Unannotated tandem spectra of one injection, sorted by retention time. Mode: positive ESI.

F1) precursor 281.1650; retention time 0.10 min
m/z intensità
121.028 0.04
122.032 0.04
123.034 0.04
149.023 0.52
150.026 0.79
151.028 1.00
205.086 0.04
206.090 0.08
207.090 0.18
281.164 0.29

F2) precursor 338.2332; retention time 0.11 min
m/z intensità
59.062 1.00
60.065 0.20
60.081 0.20
88.113 0.04
111.080 0.04
127.083 0.03
149.025 0.05
205.088 0.05
219.010 0.04
237.118 0.03
255.144 0.07
256.964 0.04
279.092 0.06
279.144 0.02
280.098 0.08
296.189 0.05
303.232 0.05
321.196 0.07

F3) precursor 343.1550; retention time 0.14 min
m/z intensità
59.064 0.06
88.112 0.05
105.032 0.08
127.085 0.03
163.074 0.30
194.927 0.03
240.230 0.03
256.162 0.05
260.956 0.03
261.124 0.03
285.160 0.03
301.142 0.11
302.143 1.00
308.265 0.03
326.189 0.06
326.207 0.02
327.006 0.08
327.079 0.05

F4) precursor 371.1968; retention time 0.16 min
m/z intensità
59.063 0.95
88.114 0.03
111.043 0.03
129.056 0.09
147.065 0.02
166.948 0.02
241.175 0.03
268.968 0.05
268.983 0.02
308.964 0.04
308.984 0.02
310.893 0.03
310.940 0.02
354.190 0.03
354.352 0.05
355.228 0.02
371.197 1.00

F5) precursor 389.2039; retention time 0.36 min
m/z intensità
59.062 0.02
88.112 1.00
89.059 0.04
102.127 0.03
133.084 0.05
134.088 0.03
177.108 0.02
178.112 0.02
311.131 0.04
336.217 0.02
372.226 0.45
372.313 0.05

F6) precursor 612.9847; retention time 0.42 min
m/z intensità
186.996 0.06
268.995 0.08
278.879 0.03
284.971 0.27
299.014 0.05
301.140 0.20
335.125 1.00
335.167 0.04
335.203 0.06
360.959 0.06
366.984 0.06
397.204 0.06
399.222 0.04
433.000 0.08
448.985 0.21
515.004 0.06
530.979 0.17
612.991 0.45

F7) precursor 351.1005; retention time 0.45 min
m/z intensità
186.996 0.04
235.130 0.03
268.998 0.06
269.116 0.05
269.140 0.03
275.204 0.03
291.108 0.02
297.190 0.02
315.188 0.02
316.176 0.03
316.208 0.04
319.158 0.03
319.182 0.03
333.139 0.05
333.205 0.07
333.260 0.04
334.214 0.36
351.100 1.00

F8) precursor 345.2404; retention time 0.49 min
m/z intensità
59.062 0.13
104.991 0.06
131.082 0.07
175.148 0.09
180.985 0.06
262.981 0.12
285.169 0.10
295.233 0.07
309.230 0.06
310.206 0.06
310.238 0.07
327.228 0.26
327.250 0.13
328.082 0.37
328.172 0.06
328.218 0.09
328.251 0.07
345.243 1.00

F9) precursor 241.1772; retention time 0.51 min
m/z intensità
98.976 1.00
137.101 0.09
140.002 0.55
149.133 0.05
158.996 0.21
159.034 0.13
164.074 0.05
165.086 0.08
180.979 0.26
181.024 0.06
191.114 0.11
200.025 0.07
200.059 0.11
209.057 0.05
209.115 0.11
223.131 0.06
223.166 0.18
241.174 0.40

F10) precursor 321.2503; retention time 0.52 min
m/z intensità
79.058 0.01
81.069 0.01
123.116 0.07
125.094 0.01
149.093 0.01
160.075 0.02
163.072 0.01
178.079 0.01
182.121 0.02
194.118 0.01
236.133 0.01
248.166 0.29
279.229 0.01
286.178 0.02
303.206 0.01
304.170 0.01
304.233 0.02
321.255 1.00

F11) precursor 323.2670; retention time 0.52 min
m/z intensità
81.069 0.01
93.071 0.01
104.993 0.01
123.118 0.08
178.104 0.01
180.095 0.01
184.133 0.04
203.006 0.01
223.082 0.01
232.173 0.01
250.179 0.23
262.982 0.01
276.167 0.01
288.194 0.01
305.161 0.01
305.181 0.01
306.213 0.01
323.269 1.00

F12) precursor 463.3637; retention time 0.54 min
m/z intensità
88.113 0.62
376.259 0.12
463.364 1.00

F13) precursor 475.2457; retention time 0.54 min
m/z intensità
59.063 0.06
72.046 0.02
88.076 0.04
88.112 0.24
89.072 0.07
89.116 0.05
99.094 0.02
100.113 0.10
105.071 0.03
302.189 0.03
307.110 0.03
376.258 1.00
387.163 0.04
387.183 0.10
415.210 0.15
416.218 0.05

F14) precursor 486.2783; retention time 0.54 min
m/z intensità
71.065 0.05
83.084 0.07
88.114 0.11
100.114 1.00
105.072 0.10
111.091 0.73
115.079 0.05
281.114 0.05
376.252 0.11
377.185 0.06
387.175 0.46
426.113 0.18
426.140 0.06
451.325 0.05
451.362 0.11
454.191 0.06
468.289 0.08
477.836 0.06

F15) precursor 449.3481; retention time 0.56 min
m/z intensità
74.098 0.13
376.258 0.12
449.348 1.00

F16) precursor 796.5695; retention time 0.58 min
m/z intensità
376.259 0.22
409.162 1.00
410.165 1.00
421.317 0.84
796.574 0.15

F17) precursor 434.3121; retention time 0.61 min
m/z intensità
59.064 0.19
119.086 0.03
120.090 0.02
121.093 0.01
135.080 0.01
136.084 0.01
376.262 0.03
416.215 0.01
417.214 0.12
434.311 1.00

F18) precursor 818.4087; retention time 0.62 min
m/z intensità
119.086 0.09
135.080 0.03
267.123 0.02
281.138 0.05
387.179 0.29
404.205 0.18
415.211 1.00
432.236 0.60
818.409 0.43

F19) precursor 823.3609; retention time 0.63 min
m/z intensità
409.161 0.29
437.193 1.00
823.363 0.40

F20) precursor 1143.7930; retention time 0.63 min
m/z intensità
376.259 0.56
393.285 1.00
751.509 0.32
768.536 0.92
1143.783 0.32

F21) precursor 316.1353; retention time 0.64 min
m/z intensità
105.034 0.13
106.035 0.15
130.087 0.09
143.087 0.09
149.060 0.91
150.063 1.00
189.167 0.10
221.190 0.11
249.185 0.14
256.262 0.10
256.965 0.09
257.249 0.10
267.192 0.58
281.214 0.36
281.245 0.15
299.190 0.16
299.228 0.17
299.256 0.12

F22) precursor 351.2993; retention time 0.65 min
m/z intensità
81.072 0.01
84.081 0.01
123.117 0.06
127.085 0.01
138.089 0.01
149.064 0.01
209.155 0.01
212.165 0.03
250.215 0.02
260.200 0.02
278.209 0.21
302.209 0.01
333.168 0.01
333.217 0.01
333.255 0.01
334.266 0.01
351.299 1.00

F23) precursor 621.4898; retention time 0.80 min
m/z intensità
230.247 0.90
231.249 0.02
301.141 0.06
343.224 0.20
392.250 0.03
621.492 1.00

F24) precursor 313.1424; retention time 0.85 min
m/z intensità
65.038 0.02
91.054 0.67
121.099 0.03
149.022 1.00
205.088 0.30
212.129 0.02
239.067 0.04
263.193 0.03
281.212 0.06
295.190 0.02
296.181 0.02
313.141 0.44

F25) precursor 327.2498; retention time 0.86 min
m/z intensità
98.984 0.91
151.053 0.38
152.061 0.68
168.057 0.36
174.992 0.74
215.025 0.97
229.111 0.32
233.039 0.76
245.162 0.30
251.001 1.00
251.050 0.35
277.227 0.32
285.169 0.32
291.215 0.38
309.244 0.91
309.284 0.30
310.180 0.35
310.248 0.34

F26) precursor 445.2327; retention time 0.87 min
m/z intensità
59.063 0.23
102.127 0.08
103.132 0.06
202.961 0.04
220.967 0.03
325.196 0.02
333.099 0.03
341.023 0.04
367.195 0.37
385.168 0.03
385.188 0.04
385.214 0.25
399.308 0.03
409.273 0.08
410.315 0.03
427.298 0.10
428.300 0.09
445.233 1.00

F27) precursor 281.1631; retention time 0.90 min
m/z intensità
97.103 0.02
121.024 0.04
122.031 0.02
123.036 0.05
149.022 0.50
150.026 0.77
151.028 1.00
151.104 0.03
161.011 0.03
197.101 0.03
198.079 0.02
205.087 0.05
206.090 0.06
207.089 0.20
263.203 0.03
263.238 0.04
281.164 0.35

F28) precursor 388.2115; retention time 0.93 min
m/z intensità
59.060 0.05
88.111 0.06
111.042 0.06
129.052 0.13
163.077 0.08
241.182 0.05
259.186 0.11
293.253 0.07
303.218 0.07
321.240 0.18
339.216 0.07
353.212 0.07
353.260 0.12
353.283 0.08
371.235 0.24
371.269 0.14
371.313 0.53
388.212 1.00

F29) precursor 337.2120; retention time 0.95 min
m/z intensità
59.063 1.00
151.101 0.02
216.947 0.03
223.122 0.02
231.131 0.02
235.167 0.04
254.149 0.02
279.097 0.06
305.212 0.04
319.262 0.03
320.221 0.03
337.210 0.68

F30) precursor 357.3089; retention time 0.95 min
m/z intensità
59.062 1.00
151.072 0.09
177.136 0.09
212.945 0.10
256.965 0.44
279.207 0.12
294.218 0.09
313.151 0.12
316.193 0.18
339.180 0.10
339.298 0.10
340.160 0.24
340.225 0.22
340.256 0.16
340.279 0.13
340.337 0.13
341.088 0.19
357.307 0.40

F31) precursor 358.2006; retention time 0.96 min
m/z intensità
59.063 0.05
149.019 0.09
163.144 0.05
205.084 0.12
256.965 0.39
281.206 0.05
300.283 0.05
309.244 0.10
313.147 0.17
323.243 0.07
323.256 0.10
340.223 0.07
340.275 0.07
341.095 1.00
341.213 0.05
341.238 0.16
341.278 0.10
358.201 0.80

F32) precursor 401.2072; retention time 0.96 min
m/z intensità
59.062 0.66
88.113 0.27
89.116 0.06
149.020 0.02
296.955 0.03
300.176 0.03
334.263 0.02
383.288 0.04
383.333 0.02
401.208 1.00

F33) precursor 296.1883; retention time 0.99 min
m/z intensità
121.028 0.03
149.022 1.00
205.085 0.19
279.158 0.22

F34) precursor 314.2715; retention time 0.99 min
m/z intensità
65.040 0.03
91.054 0.84
92.058 0.51
93.065 0.02
149.022 1.00
150.025 0.85
165.122 0.03
205.086 0.22
206.087 0.36
233.226 0.04
240.074 0.09
243.213 0.03
255.146 0.03
261.217 0.04
279.230 0.29
282.215 0.02
296.241 0.03
297.240 0.23

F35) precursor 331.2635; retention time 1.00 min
m/z intensità
91.054 0.59
92.058 0.30
145.102 0.03
149.022 0.69
150.026 0.52
203.179 0.03
205.085 0.18
206.089 0.27
240.071 0.08
247.172 0.03
264.202 0.03
282.214 0.03
296.265 0.03
313.146 0.04
313.251 0.04
313.268 0.03
314.147 1.00
331.260 0.72

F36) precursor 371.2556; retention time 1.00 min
m/z intensità
59.063 1.00
147.073 0.03
242.248 0.05
268.264 0.48
321.231 0.02
353.246 0.07
353.259 0.03
354.236 0.03
371.254 0.72

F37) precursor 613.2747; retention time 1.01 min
m/z intensità
301.142 0.14
335.123 1.00
613.281 0.25

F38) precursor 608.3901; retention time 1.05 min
m/z intensità
91.054 0.05
149.023 0.25
205.085 0.27
239.071 0.04
274.271 0.04
279.159 0.15
296.255 0.78
313.143 1.00
330.167 0.14
335.123 0.33
591.356 0.03
608.389 0.24

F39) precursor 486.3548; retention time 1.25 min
m/z intensità
59.065 0.02
88.112 0.38
123.081 0.02
314.280 0.02
335.239 0.03
360.223 0.03
367.215 0.02
373.279 0.02
399.240 0.04
433.349 0.05
433.368 0.04
451.323 0.02
468.263 0.03
469.291 0.03
469.319 0.02
469.363 0.04
484.825 0.02
486.348 1.00

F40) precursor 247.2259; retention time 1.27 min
m/z intensità
57.075 0.13
59.064 0.10
85.103 0.04
89.059 0.22
93.068 0.12
107.072 0.48
123.082 0.05
124.083 0.05
145.102 0.20
169.969 0.22
188.093 0.23
212.139 0.12
229.110 0.19
230.137 0.32
230.169 0.83
247.224 1.00

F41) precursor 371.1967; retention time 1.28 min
m/z intensità
57.073 0.04
59.062 0.91
101.059 0.04
111.044 0.06
123.122 0.03
129.055 0.09
147.057 0.07
185.131 0.03
241.177 0.06
311.258 0.04
326.309 0.05
336.304 0.03
353.263 0.10
353.311 0.12
353.335 0.04
354.265 0.03
354.367 0.10
371.200 1.00

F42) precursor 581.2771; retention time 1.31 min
m/z intensità
59.062 0.05
184.072 0.02
195.056 0.01
269.214 0.01
301.143 0.07
302.143 0.10
303.144 0.05
308.136 0.01
440.318 0.01
443.347 0.02
461.147 0.03
493.228 0.01
501.378 0.01
520.166 0.04
521.216 0.02
564.371 0.01
579.424 0.01
581.279 1.00

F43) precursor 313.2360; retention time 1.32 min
m/z intensità
59.062 0.02
91.055 0.76
121.027 0.03
149.023 1.00
184.109 0.03
205.085 0.35
239.064 0.02
239.074 0.04
263.233 0.04
268.260 0.11
281.209 0.03
295.219 0.04
313.236 0.23

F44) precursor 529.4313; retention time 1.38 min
m/z intensità
59.061 0.03
340.288 0.04
387.286 0.12
388.292 1.00
389.263 0.05
471.381 0.02
511.292 0.03
529.433 0.29

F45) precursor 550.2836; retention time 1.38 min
m/z intensità
119.084 0.10
120.967 0.05
164.003 0.04
184.070 0.03
265.101 0.01
272.290 0.07
279.164 0.04
387.289 0.14
399.178 0.02
399.200 0.02
409.253 0.05
409.279 0.03
429.268 0.02
490.227 0.02
507.250 0.26
533.253 0.15
533.273 0.05
550.289 1.00

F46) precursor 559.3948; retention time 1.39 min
m/z intensità
59.063 0.10
71.062 0.01
281.261 0.01
291.161 0.02
301.141 0.04
412.312 0.01
438.971 0.03
439.152 0.03
439.193 0.06
439.257 0.01
471.382 0.02
499.172 0.11
557.469 0.03
559.398 1.00

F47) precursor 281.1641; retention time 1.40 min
m/z intensità
93.036 0.02
121.032 0.02
122.032 0.02
123.030 0.03
123.042 0.02
149.023 0.55
150.025 0.70
151.027 1.00
205.081 0.05
206.089 0.06
207.092 0.16
263.227 0.02
281.163 0.23

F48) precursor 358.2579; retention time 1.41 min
m/z intensità
115.037 0.07
165.053 0.07
193.119 0.16
197.081 0.07
221.117 0.17
249.184 0.07
253.142 0.29
256.965 0.21
263.234 0.05
277.181 0.06
281.211 0.39
291.231 0.13
309.207 1.00
309.240 0.19
323.254 0.06
341.093 0.73
341.269 0.17
358.260 0.37

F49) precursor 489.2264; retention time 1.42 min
m/z intensità
59.062 0.36
105.071 0.24
119.048 0.04
135.120 0.02
181.110 0.03
211.061 0.04
249.107 0.05
293.104 0.05
301.145 0.03
369.167 0.11
383.145 0.07
392.348 0.21
409.366 0.21
429.261 0.06
472.302 0.07
489.232 1.00

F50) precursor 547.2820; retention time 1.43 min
m/z intensità
59.062 0.09
133.083 0.04
165.091 0.03
177.112 0.03
184.071 0.28
185.074 0.09
247.210 0.03
291.227 0.04
292.233 0.06
336.262 0.04
360.205 0.03
383.137 0.05
404.245 0.07
489.271 0.03
529.350 0.04
530.218 0.03
530.376 0.48
547.278 1.00

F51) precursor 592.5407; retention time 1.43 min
m/z intensità
167.100 0.01
180.175 0.01
184.075 0.01
197.204 0.01
198.188 0.02
377.350 0.03
378.343 0.01
394.373 0.02
533.242 0.01
533.267 0.04
534.327 0.01
534.345 0.03
574.486 0.01
574.509 0.01
574.534 0.04
574.557 0.01
575.401 0.03
592.542 1.00

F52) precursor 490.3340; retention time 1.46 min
m/z intensità
59.063 0.19
88.112 1.00
105.071 0.15
106.074 0.09
212.139 0.07
301.213 0.26
370.166 0.10
393.347 0.08
409.301 0.05
413.294 0.05
430.327 0.09
431.256 0.14
441.293 0.07
445.293 0.13
455.344 0.20
473.279 0.15
473.335 0.11
473.378 0.09

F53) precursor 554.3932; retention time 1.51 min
m/z intensità
184.071 0.14
478.327 0.06
496.339 1.00
554.388 0.16

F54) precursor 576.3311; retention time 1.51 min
m/z intensità
59.061 0.07
88.112 0.19
104.108 0.07
149.021 0.13
279.160 0.15
280.163 0.20
285.287 0.06
329.311 0.05
413.292 0.08
435.273 0.11
435.306 0.08
459.247 0.35
479.360 0.07
479.398 0.46
496.417 1.00
518.318 0.87
533.259 0.09
576.332 0.70

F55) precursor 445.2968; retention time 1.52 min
m/z intensità
59.061 0.03
95.086 0.03
107.086 0.02
121.101 0.02
135.114 0.03
149.132 0.11
191.109 0.03
203.182 0.02
205.194 0.04
233.156 0.03
245.156 0.03
301.216 1.00
319.226 0.19
410.326 0.02
411.291 0.03
445.298 0.53

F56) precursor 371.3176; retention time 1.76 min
m/z intensità
59.062 1.00
88.113 0.02
111.045 0.04
123.119 0.04
129.051 0.06
147.062 0.03
173.128 0.03
227.123 0.07
228.124 0.03
268.970 0.02
268.981 0.03
336.297 0.14
339.235 0.04
353.302 0.04
354.247 0.03
354.303 0.09
354.344 0.04
371.317 0.36

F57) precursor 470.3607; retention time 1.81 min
m/z intensità
59.062 0.01
113.060 0.04
183.106 0.01
226.121 0.01
247.133 0.04
266.288 0.01
344.213 0.03
375.275 0.03
387.219 0.02
392.297 0.14
410.304 0.51
417.355 0.01
438.299 0.02
453.225 0.02
453.356 0.04
453.379 0.01
461.832 0.02
470.362 1.00

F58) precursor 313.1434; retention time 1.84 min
m/z intensità
59.064 0.03
65.040 0.03
91.054 0.71
149.023 1.00
181.087 0.03
205.084 0.33
239.069 0.04
295.259 0.02
296.157 0.02
313.146 0.59

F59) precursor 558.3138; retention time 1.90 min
m/z intensità
411.307 0.03
417.299 1.00
497.193 0.07
498.215 0.03
558.318 0.78

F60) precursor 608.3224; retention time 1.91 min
m/z intensità
104.108 0.04
149.023 0.03
162.945 0.02
184.071 0.01
205.084 0.03
279.158 0.01
313.141 0.10
330.173 0.01
433.209 0.04
445.201 0.03
489.219 0.02
492.275 0.05
492.361 0.01
548.298 0.11
550.367 0.01
591.362 0.01
606.390 0.01
608.322 1.00

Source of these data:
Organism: Mus musculus
Genotype: RAGE knockout
Material: macrophages
Method: QTOF positive mode
Treatment: BSA (control)
Study: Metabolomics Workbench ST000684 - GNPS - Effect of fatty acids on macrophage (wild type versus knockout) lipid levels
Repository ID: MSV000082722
